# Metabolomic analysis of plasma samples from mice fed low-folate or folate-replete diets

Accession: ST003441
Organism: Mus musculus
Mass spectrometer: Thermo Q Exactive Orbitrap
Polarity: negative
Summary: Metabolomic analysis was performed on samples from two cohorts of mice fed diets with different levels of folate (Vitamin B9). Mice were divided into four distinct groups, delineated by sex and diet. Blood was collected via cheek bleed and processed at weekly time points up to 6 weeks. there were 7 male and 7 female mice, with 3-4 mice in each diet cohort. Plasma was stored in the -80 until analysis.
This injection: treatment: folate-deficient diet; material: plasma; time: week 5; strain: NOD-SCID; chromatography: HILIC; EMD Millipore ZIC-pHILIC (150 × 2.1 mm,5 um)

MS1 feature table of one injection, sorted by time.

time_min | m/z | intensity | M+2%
17.93 | 185.972 | 8.9e4 | -
17.93 | 560.819 | 8.3e4 | -
17.93 | 123.003 | 7.9e4 | -
17.93 | 200.958 | 7.9e4 | -
17.93 | 648.120 | 5.4e4 | -
17.93 | 356.905 | 5.1e4 | -
17.95 | 401.370 | 3.2e5 | -
17.95 | 171.961 | 2.0e5 | -
17.95 | 295.406 | 1.8e5 | -
17.95 | 188.948 | 1.4e5 | -
17.95 | 277.925 | 1.4e5 | -
17.95 | 482.872 | 1.4e5 | -
17.95 | 141.982 | 1.1e5 | -
17.95 | 266.929 | 9.5e4 | -
17.95 | 826.733 | 9.5e4 | -
17.95 | 754.422 | 9.4e4 | -
17.95 | 124.002 | 8.7e4 | -
17.95 | 803.073 | 8.6e4 | -
17.95 | 792.746 | 8.3e4 | -
17.95 | 237.932 | 8.3e4 | -
17.95 | 262.908 | 7.2e4 | -
17.95 | 719.099 | 6.2e4 | -
17.95 | 91.638 | 5.4e4 | -
17.95 | 932.699 | 4.3e4 | -
17.95 | 352.894 | 4.3e4 | -
17.97 | 368.385 | 3.2e5 | -
17.97 | 310.935 | 3.1e5 | -
17.97 | 376.908 | 2.3e5 | -
17.97 | 188.931 | 2.0e5 | -
17.97 | 864.724 | 1.5e5 | -
17.97 | 719.266 | 1.4e5 | -
17.97 | 480.853 | 1.1e5 | -
17.97 | 613.301 | 1.1e5 | -
17.97 | 296.920 | 1.0e5 | -
17.97 | 142.983 | 9.9e4 | -
17.97 | 362.892 | 9.2e4 | -
17.97 | 825.063 | 8.7e4 | -
17.97 | 878.214 | 7.8e4 | -
17.97 | 389.878 | 7.7e4 | -
17.97 | 109.041 | 7.2e4 | -
17.97 | 180.971 | 6.2e4 | -
17.97 | 79.865 | 5.6e4 | -
17.97 | 246.898 | 5.6e4 | -
17.97 | 219.171 | 5.5e4 | -
17.97 | 83.726 | 4.1e4 | -
17.97 | 707.771 | 3.8e4 | -
17.97 | 161.952 | 3.4e4 | -
17.99 | 453.851 | 2.8e5 | -
17.99 | 908.709 | 2.5e5 | -
17.99 | 484.851 | 2.4e5 | -
17.99 | 895.373 | 1.7e5 | -
17.99 | 758.759 | 1.5e5 | -
17.99 | 190.955 | 1.5e5 | -
17.99 | 767.752 | 8.0e4 | -
17.99 | 845.229 | 7.5e4 | -
17.99 | 739.763 | 7.0e4 | -
17.99 | 158.989 | 6.9e4 | -
17.99 | 860.720 | 6.7e4 | -
17.99 | 343.897 | 6.3e4 | -
17.99 | 931.195 | 6.0e4 | -
17.99 | 654.789 | 5.9e4 | -
17.99 | 205.160 | 5.5e4 | -
17.99 | 240.950 | 4.6e4 | -
17.99 | 186.972 | 4.5e4 | -
17.99 | 73.728 | 3.4e4 | -
17.99 | 87.974 | 3.0e4 | -
18.00 | 162.955 | 3.1e5 | -
18.00 | 134.973 | 1.7e5 | -
18.00 | 970.688 | 1.3e5 | -
18.00 | 256.927 | 1.3e5 | -
18.00 | 114.936 | 1.2e5 | -
18.00 | 560.318 | 1.1e5 | -
18.00 | 303.910 | 9.3e4 | -
18.00 | 164.978 | 8.9e4 | -
18.00 | 100.002 | 7.3e4 | -
18.00 | 838.731 | 6.2e4 | -
18.00 | 378.887 | 6.1e4 | -
18.00 | 331.894 | 5.3e4 | -
18.00 | 100.219 | 4.0e4 | -
18.02 | 228.944 | 2.7e5 | -
18.02 | 526.829 | 2.3e5 | -
18.02 | 416.900 | 1.9e5 | -
18.02 | 122.972 | 1.6e5 | -
18.02 | 719.767 | 1.5e5 | -
18.02 | 162.905 | 1.4e5 | -
18.02 | 162.952 | 1.2e5 | -
18.02 | 633.297 | 1.2e5 | -
18.02 | 228.839 | 9.8e4 | -
18.02 | 91.640 | 9.3e4 | -
18.02 | 122.931 | 8.0e4 | -
18.02 | 163.017 | 7.7e4 | -
18.02 | 102.990 | 6.7e4 | -
18.02 | 180.927 | 5.7e4 | -
18.02 | 754.755 | 5.6e4 | -
18.02 | 402.885 | 5.4e4 | -
18.02 | 123.005 | 5.3e4 | -
18.02 | 328.880 | 5.3e4 | -
18.04 | 767.418 | 2.3e5 | -
18.04 | 124.972 | 2.0e5 | -
18.04 | 950.692 | 1.3e5 | -
18.04 | 792.246 | 1.0e5 | -
18.04 | 789.743 | 9.6e4 | -
18.04 | 873.717 | 7.9e4 | -
18.04 | 156.955 | 7.5e4 | -
18.04 | 185.976 | 5.4e4 | -
18.04 | 140.973 | 5.3e4 | -
18.06 | 825.231 | 1.0e5 | -
18.06 | 306.922 | 5.9e4 | -
18.08 | 802.740 | 2.7e5 | -
18.08 | 897.709 | 2.6e5 | -
18.08 | 944.027 | 1.0e5 | -
18.08 | 860.386 | 7.3e4 | -
18.08 | 229.022 | 6.7e4 | -
18.08 | 296.920 | 6.4e4 | -
18.08 | 280.237 | 5.0e4 | -
18.08 | 344.878 | 4.7e4 | -
18.08 | 150.963 | 2.8e4 | -
18.10 | 754.087 | 1.9e5 | -
18.10 | 932.699 | 4.7e4 | -
18.10 | 683.777 | 4.2e4 | -
18.10 | 213.186 | 3.3e4 | -
18.10 | 760.085 | 2.7e4 | -
18.12 | 898.211 | 7.3e4 | -
18.12 | 790.076 | 4.6e4 | -
18.12 | 813.736 | 3.6e4 | -
18.12 | 100.982 | 3.6e4 | -
18.14 | 873.384 | 1.8e5 | -
18.14 | 683.443 | 1.6e5 | -
18.14 | 760.755 | 5.3e4 | -
18.14 | 158.989 | 2.7e4 | -
18.16 | 817.400 | 4.2e4 | -
18.18 | 417.861 | 4.2e4 | -
18.18 | 830.727 | 3.4e4 | -
18.18 | 894.704 | 2.8e4 | -
18.20 | 836.742 | 6.2e4 | -
18.20 | 865.376 | 4.0e4 | -
18.20 | 748.764 | 3.8e4 | -
18.20 | 868.059 | 3.8e4 | -
18.20 | 713.439 | 3.0e4 | -
18.22 | 783.758 | 8.5e4 | -
18.22 | 730.774 | 7.9e4 | -
18.22 | 710.778 | 7.8e4 | -
18.22 | 816.742 | 6.8e4 | -
18.22 | 852.717 | 6.4e4 | -
18.22 | 797.414 | 6.0e4 | -
18.22 | 830.053 | 4.3e4 | -
18.22 | 843.387 | 4.2e4 | -
18.22 | 889.722 | 4.2e4 | -
18.22 | 819.405 | 4.1e4 | -
18.22 | 841.718 | 4.0e4 | -
18.22 | 788.738 | 3.6e4 | -
18.22 | 869.725 | 3.6e4 | -
18.22 | 724.090 | 3.1e4 | -
18.22 | 942.705 | 3.1e4 | -
18.22 | 890.049 | 2.9e4 | -
18.22 | 100.989 | 2.8e4 | -
18.24 | 359.896 | 1.5e5 | -
18.24 | 657.794 | 9.0e4 | -
18.24 | 746.748 | 8.1e4 | -
18.24 | 799.731 | 7.9e4 | -
18.24 | 604.811 | 7.7e4 | -
18.24 | 763.762 | 7.5e4 | -
18.24 | 677.792 | 6.6e4 | -
18.24 | 726.750 | 6.4e4 | -
18.24 | 885.698 | 4.5e4 | -
18.24 | 832.715 | 3.9e4 | -
18.26 | 392.882 | 1.9e5 | -
18.26 | 339.900 | 1.4e5 | -
18.26 | 808.757 | 1.1e5 | -
18.26 | 551.827 | 8.3e4 | -
18.26 | 693.766 | 7.9e4 | -
18.26 | 673.770 | 7.5e4 | -
18.26 | 640.782 | 7.5e4 | -
18.26 | 914.722 | 7.5e4 | -
18.26 | 624.809 | 7.3e4 | -
18.26 | 620.787 | 7.1e4 | -
18.26 | 567.803 | 6.7e4 | -
18.26 | 779.735 | 6.2e4 | -
18.26 | 702.792 | 5.6e4 | -
18.26 | 571.826 | 5.6e4 | -
18.26 | 445.864 | 3.0e4 | -
18.26 | 563.839 | 3.0e4 | -
18.26 | 518.842 | 2.8e4 | -
18.26 | 860.702 | 2.7e4 | -
18.28 | 212.958 | 3.2e5 | -
18.28 | 384.895 | 2.5e5 | -
18.28 | 318.923 | 2.2e5 | -
18.28 | 408.856 | 1.8e5 | -
18.28 | 355.874 | 1.4e5 | -
18.28 | 840.706 | 1.3e5 | -
18.28 | 424.887 | 1.3e5 | -
18.28 | 375.870 | 1.2e5 | -
18.28 | 596.824 | 1.1e5 | -
18.28 | 490.859 | 1.0e5 | -
18.28 | 252.951 | 7.4e4 | -
18.28 | 946.671 | 7.2e4 | -
18.28 | 530.851 | 6.8e4 | -
18.28 | 286.917 | 5.5e4 | -
18.28 | 792.782 | 3.6e4 | -
18.28 | 543.841 | 3.6e4 | -
18.28 | 807.717 | 3.1e4 | -
18.30 | 278.930 | 1.5e5 | -
18.30 | 562.801 | 1.0e5 | -
18.30 | 734.738 | 8.7e4 | -
18.30 | 587.799 | 6.9e4 | -
18.30 | 595.786 | 5.0e4 | -
18.30 | 648.770 | 4.6e4 | -
18.30 | 787.722 | 4.2e4 | -
18.30 | 296.941 | 3.8e4 | -
18.30 | 351.909 | 3.5e4 | -
18.30 | 668.766 | 3.1e4 | -
18.30 | 754.736 | 2.7e4 | -
18.32 | 456.835 | 2.0e5 | -
18.32 | 628.774 | 1.4e5 | -
18.32 | 522.807 | 1.3e5 | -
18.32 | 856.679 | 5.8e4 | -
18.32 | 363.860 | 4.7e4 | -
18.32 | 575.790 | 4.2e4 | -
18.32 | 368.921 | 4.2e4 | -
18.32 | 461.838 | 4.1e4 | -
18.32 | 962.643 | 3.7e4 | -
18.32 | 701.753 | 3.4e4 | -
18.32 | 681.757 | 3.3e4 | -
18.32 | 580.850 | 3.2e4 | -
18.32 | 211.958 | 3.1e4 | -
18.32 | 689.743 | 3.0e4 | -
18.32 | 762.724 | 3.0e4 | -
18.32 | 383.857 | 3.0e4 | -
18.32 | 352.868 | 2.9e4 | -
18.32 | 106.994 | 2.9e4 | -
18.32 | 408.914 | 2.8e4 | -
18.34 | 125.005 | 4.7e4 | -
18.34 | 196.985 | 4.5e4 | -
18.34 | 302.949 | 4.1e4 | -
18.34 | 583.777 | 3.6e4 | -
18.34 | 469.825 | 3.5e4 | -
18.34 | 656.756 | 3.2e4 | -
18.34 | 262.956 | 3.1e4 | -
18.36 | 538.781 | 1.0e5 | -
18.36 | 644.747 | 8.0e4 | -
18.36 | 578.774 | 7.3e4 | -
18.36 | 424.830 | 7.3e4 | -
18.36 | 750.715 | 7.0e4 | -
18.36 | 872.654 | 4.5e4 | -
18.36 | 477.812 | 4.4e4 | -
18.36 | 978.618 | 3.2e4 | -
18.36 | 131.013 | 3.0e4 | -
18.36 | 603.773 | 2.7e4 | -
18.38 | 366.845 | 2.5e5 | -
18.38 | 432.817 | 2.3e5 | 16
18.38 | 472.809 | 1.5e5 | -
18.38 | 660.721 | 5.5e4 | -
18.38 | 594.748 | 5.3e4 | -
18.38 | 766.688 | 4.7e4 | -
18.38 | 485.798 | 3.9e4 | -
18.38 | 418.841 | 3.2e4 | -
18.38 | 591.764 | 3.0e4 | -
18.38 | 440.804 | 3.0e4 | -
18.40 | 178.934 | 2.8e5 | -
18.40 | 125.900 | 1.4e5 | -
18.40 | 782.662 | 4.4e4 | -
18.40 | 556.754 | 2.9e4 | -
18.40 | 904.600 | 2.7e4 | -
18.42 | 182.932 | 2.1e5 | -
18.42 | 488.783 | 1.2e5 | -
18.42 | 554.756 | 8.7e4 | -
18.42 | 676.697 | 4.9e4 | -
18.42 | 368.843 | 4.5e4 | -
18.42 | 493.786 | 3.3e4 | -
18.42 | 474.807 | 2.9e4 | -
18.44 | 156.952 | 3.1e5 | -
18.44 | 448.791 | 1.9e5 | -
18.44 | 200.942 | 1.8e5 | -
18.44 | 117.963 | 3.7e4 | -
18.44 | 626.697 | 3.3e4 | -
18.44 | 509.760 | 3.2e4 | -
18.46 | 222.924 | 1.1e5 | -
18.46 | 570.730 | 8.0e4 | -
18.46 | 328.850 | 6.3e4 | -
18.46 | 172.926 | 6.1e4 | -
18.46 | 246.904 | 5.4e4 | -
18.46 | 450.789 | 4.7e4 | -
18.46 | 692.671 | 4.0e4 | -
18.46 | 814.609 | 3.6e4 | -
18.46 | 830.581 | 3.3e4 | -
18.46 | 304.870 | 2.8e4 | -
18.48 | 118.958 | 2.5e5 | -
18.48 | 382.819 | 2.3e5 | -
18.48 | 464.765 | 1.8e5 | -
18.48 | 586.704 | 7.1e4 | -
18.48 | 140.940 | 5.0e4 | -
18.48 | 156.914 | 4.3e4 | -
18.48 | 610.724 | 4.0e4 | -
18.48 | 490.781 | 3.8e4 | -
18.48 | 506.755 | 3.7e4 | -
18.48 | 798.635 | 3.6e4 | -
18.48 | 522.729 | 3.4e4 | -
18.50 | 154.916 | 2.9e5 | -
18.50 | 198.906 | 2.4e5 | -
18.50 | 358.800 | 2.1e5 | -
18.50 | 74.968 | 7.9e4 | -
18.50 | 400.791 | 6.0e4 | -
18.50 | 466.763 | 5.4e4 | -
18.50 | 602.677 | 5.0e4 | -
18.50 | 97.984 | 4.4e4 | -
18.50 | 154.063 | 3.6e4 | -
18.50 | 200.904 | 3.5e4 | -
18.50 | 618.653 | 3.1e4 | -
18.52 | 139.976 | 2.6e5 | -
18.52 | 292.828 | 1.2e5 | -
18.52 | 414.767 | 1.0e5 | -
18.52 | 278.852 | 8.8e4 | -
18.52 | 344.824 | 7.8e4 | -
18.52 | 416.765 | 3.9e4 | -
18.52 | 294.826 | 3.7e4 | -
18.54 | 504.757 | 1.0e5 | -
18.54 | 216.916 | 8.3e4 | -
18.54 | 262.878 | 8.1e4 | -
18.54 | 520.731 | 7.8e4 | -
18.54 | 496.712 | 6.9e4 | -
18.54 | 360.798 | 5.8e4 | -
18.54 | 708.644 | 4.6e4 | -
18.54 | 336.818 | 4.0e4 | -
18.54 | 846.558 | 3.0e4 | -
18.54 | 588.702 | 2.8e4 | -
18.56 | 398.793 | 1.9e5 | -
18.56 | 480.738 | 1.4e5 | -
18.56 | 374.774 | 6.4e4 | -
18.56 | 482.736 | 4.7e4 | -
18.56 | 320.844 | 4.5e4 | -
18.56 | 536.705 | 4.0e4 | -
18.56 | 376.772 | 2.9e4 | -
18.58 | 564.723 | 2.9e4 | -
18.60 | 384.817 | 6.1e4 | -
18.73 | 94.993 | 2.0e5 | -
18.77 | 114.936 | 7.7e4 | -
18.77 | 262.904 | 3.5e4 | -
18.77 | 344.853 | 3.1e4 | -
18.87 | 400.869 | 5.6e4 | -
18.93 | 238.889 | 3.1e4 | -
19.01 | 158.909 | 4.1e4 | -
19.03 | 123.902 | 2.3e5 | -
19.03 | 94.993 | 2.3e5 | -
19.09 | 160.910 | 4.3e4 | -
19.15 | 94.993 | 2.4e5 | -
19.35 | 123.902 | 2.0e5 | -
19.37 | 114.936 | 6.5e4 | -
19.45 | 94.993 | 2.6e5 | -
19.54 | 125.900 | 7.5e4 | -
19.58 | 123.902 | 2.2e5 | -
19.58 | 114.936 | 6.9e4 | -
19.74 | 123.902 | 2.0e5 | -
19.82 | 94.993 | 2.9e5 | -
19.86 | 123.902 | 2.0e5 | -
19.86 | 114.936 | 7.5e4 | -
